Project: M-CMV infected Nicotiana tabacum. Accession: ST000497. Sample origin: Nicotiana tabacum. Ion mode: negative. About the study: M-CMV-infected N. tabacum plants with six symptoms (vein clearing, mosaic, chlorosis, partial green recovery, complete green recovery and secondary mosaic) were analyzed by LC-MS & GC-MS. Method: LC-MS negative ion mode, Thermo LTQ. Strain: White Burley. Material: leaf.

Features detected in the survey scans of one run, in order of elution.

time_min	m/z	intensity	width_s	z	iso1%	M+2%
5.66	666.7	4.4e3	15	-	-	-
5.66	676.0	4.2e3	3	-	-	-
5.66	925.8	3.4e3	12	-	-	-
5.66	596.7	3.4e3	4	-	-	-
5.66	451.6	1.1e3	6	-	-	-
5.66	867.6	4.6e3	3	-	-	-
5.66	549.7	4.5e3	4	1	44	-
5.66	665.6	4.3e3	9	-	-	-
5.66	691.5	3.3e3	3	-	-	-
5.66	681.4	3.2e3	3	-	-	-
5.66	692.5	2.9e3	4	-	-	-
5.66	449.6	2.9e3	22	-	-	-
5.66	588.8	2.3e3	14	-	-	-
5.66	424.6	2.2e3	18	-	-	-
5.66	853.5	2.0e3	3	-	-	-
5.66	522.8	1.5e3	8	-	-	-
5.66	838.4	1.3e3	4	-	-	-
5.67	299.4	5.2e3	2	-	-	-
5.67	301.6	4.0e3	3	-	-	-
5.67	291.4	3.9e3	2	-	-	-
5.67	567.7	3.5e3	16	-	-	-
5.67	695.5	3.4e3	6	-	-	-
5.67	765.7	3.0e3	4	-	-	-
5.67	395.4	3.0e3	3	-	-	-
5.67	813.7	2.9e3	10	-	-	-
5.67	408.6	2.1e3	5	-	-	-
5.67	932.7	2.0e3	5	-	-	-
5.67	422.8	1.9e3	5	-	-	-
5.68	592.0	6.5e3	2	-	-	-
5.68	731.7	4.8e3	11	-	-	-
5.68	677.5	4.6e3	3	-	-	-
5.68	388.9	3.5e3	10	1	41	-
5.68	908.3	2.8e3	6	-	-	-
5.68	612.2	2.3e3	9	-	-	-
5.68	890.1	2.3e3	9	-	-	-
5.68	610.7	5.8e3	13	-	-	-
5.68	886.7	5.1e3	3	-	-	-
5.68	505.6	4.4e3	4	-	-	-
5.68	653.7	3.9e3	14	-	-	-
5.68	396.1	3.6e3	10	-	-	-
5.68	781.3	3.6e3	5	-	-	-
5.68	394.3	2.6e3	5	-	-	-
5.68	382.9	2.5e3	5	-	-	-
5.68	580.8	2.3e3	8	-	-	-
5.68	910.1	2.2e3	8	-	-	-
5.68	342.6	2.1e3	7	-	-	-
5.68	811.0	2.0e3	5	-	-	-
5.68	463.7	2.0e3	10	-	-	-
5.68	324.4	1.8e3	5	-	-	-
5.68	597.6	1.8e3	4	-	-	-
5.69	748.7	5.7e3	8	-	-	-
5.69	873.1	5.4e3	3	-	-	-
5.69	609.0	5.0e3	11	-	-	-
5.69	684.6	2.3e3	4	-	-	-
5.69	370.7	1.9e3	3	-	-	-
5.69	160.2	1.9e3	8	-	-	-
5.69	799.2	1.2e3	4	-	-	-
5.70	808.3	5.1e3	6	-	-	-
5.70	461.6	5.0e3	17	-	-	-
5.70	689.3	4.6e3	4	-	-	-
5.70	334.5	4.4e3	7	-	-	-
5.70	356.2	4.1e3	12	-	-	-
5.70	896.3	3.3e3	3	-	-	-
5.70	609.9	3.2e3	7	-	-	-
5.70	687.1	2.9e3	8	-	-	-
5.70	927.1	2.2e3	3	-	-	-
5.70	312.5	2.0e3	10	-	-	-
5.70	850.0	1.8e3	4	-	-	-
5.70	551.6	1.5e3	5	-	-	-
5.71	765.3	3.5e3	7	-	-	-
5.71	906.0	3.4e3	14	-	-	-
5.71	641.3	3.4e3	3	-	-	-
5.71	702.8	3.3e3	6	-	-	-
5.71	688.3	3.0e3	4	-	-	-
5.71	683.4	2.7e3	3	-	-	-
5.71	679.4	2.4e3	5	-	-	-
5.71	802.0	2.3e3	6	-	-	-
5.71	796.4	1.8e3	12	-	-	-
5.71	156.2	1.5e3	5	-	-	-
5.71	839.8	6.4e3	6	-	-	-
5.71	766.6	6.1e3	14	1	58	-
5.71	788.9	4.4e3	3	-	-	-
5.71	907.6	2.5e3	4	-	-	-
5.71	479.6	2.2e3	7	-	-	-
5.71	508.7	1.7e3	4	-	-	-
5.71	85.0	1.6e3	6	-	-	-
5.72	676.7	5.2e3	15	-	-	-
5.72	754.8	3.1e3	18	-	-	-
5.72	909.2	2.0e3	6	-	-	-
5.72	925.4	2.0e3	3	-	-	-
5.73	464.5	4.7e3	4	-	-	-
5.73	368.6	4.4e3	7	-	-	-
5.73	655.4	4.1e3	3	1	65	-
5.73	812.6	3.3e3	14	-	-	-
5.73	685.4	3.3e3	3	-	-	-
5.73	280.4	3.2e3	10	-	-	-
5.73	695.8	2.9e3	4	-	-	-
5.73	623.8	2.2e3	5	-	-	-
5.73	132.1	1.7e3	12	-	-	-
5.73	80.9	1.4e3	5	-	-	-
